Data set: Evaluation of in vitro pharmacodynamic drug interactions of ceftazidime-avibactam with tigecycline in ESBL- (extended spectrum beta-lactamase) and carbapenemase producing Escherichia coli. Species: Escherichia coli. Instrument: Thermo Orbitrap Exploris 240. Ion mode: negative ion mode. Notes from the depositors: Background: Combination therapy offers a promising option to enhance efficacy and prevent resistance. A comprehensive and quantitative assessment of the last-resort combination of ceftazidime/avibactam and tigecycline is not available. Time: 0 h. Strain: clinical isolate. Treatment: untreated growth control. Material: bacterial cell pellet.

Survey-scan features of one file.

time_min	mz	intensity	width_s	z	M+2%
5.95	334.0971	1.6e5	6	1	-
5.96	141.0171	1.7e6	5	-	-
5.96	136.8634	2.4e5	8	-	-
5.97	227.1040	1.3e5	7	1	-
5.98	176.0931	2.2e6	12	1	-
5.98	89.0245	6.9e5	16	-	-
5.99	61.0182	2.0e6	4	-	-
5.99	234.9760	2.7e5	80	-	-
5.99	134.8663	2.6e5	28	-	-
5.99	136.8634	2.3e5	4	-	-
6.00	213.1247	1.7e5	14	-	-
6.01	132.8681	9.0e5	7	-	-
6.01	225.7961	1.3e5	18	-	-
6.02	134.8651	4.8e5	27	-	-
6.03	61.0182	2.0e6	4	-	-
6.03	240.9698	5.0e5	86	-	-
6.03	202.0292	1.2e5	108	-	-
6.05	217.0032	6.9e5	84	-	-
6.05	203.0233	2.6e5	105	-	-
6.05	187.1091	2.3e5	7	1	-
6.06	201.0257	1.9e6	99	-	-
6.06	242.9667	2.8e5	87	-	-
6.08	235.9739	3.5e5	111	1	-
6.09	78.9189	3.3e5	2	-	-
6.09	80.9169	2.5e5	2	-	-
6.11	170.8335	2.1e6	2	-	-
6.11	141.0171	1.9e6	9	-	-
6.14	80.9169	5.6e5	3	-	-
6.15	218.7783	1.3e6	6	1	32
6.15	241.8024	1.0e6	6	1	74
6.15	224.7630	9.1e5	7	-	-
6.15	239.8049	7.1e5	6	-	-
6.15	302.6828	5.5e5	4	1	-
6.15	106.0412	5.3e5	2	-	-
6.15	83.0252	4.3e5	56	-	-
6.15	285.7521	3.5e5	6	-	-
6.15	287.7498	3.2e5	4	1	51
6.15	169.8498	2.9e5	7	-	-
6.15	245.7984	2.7e5	6	-	-
6.15	244.9655	2.2e5	67	-	-
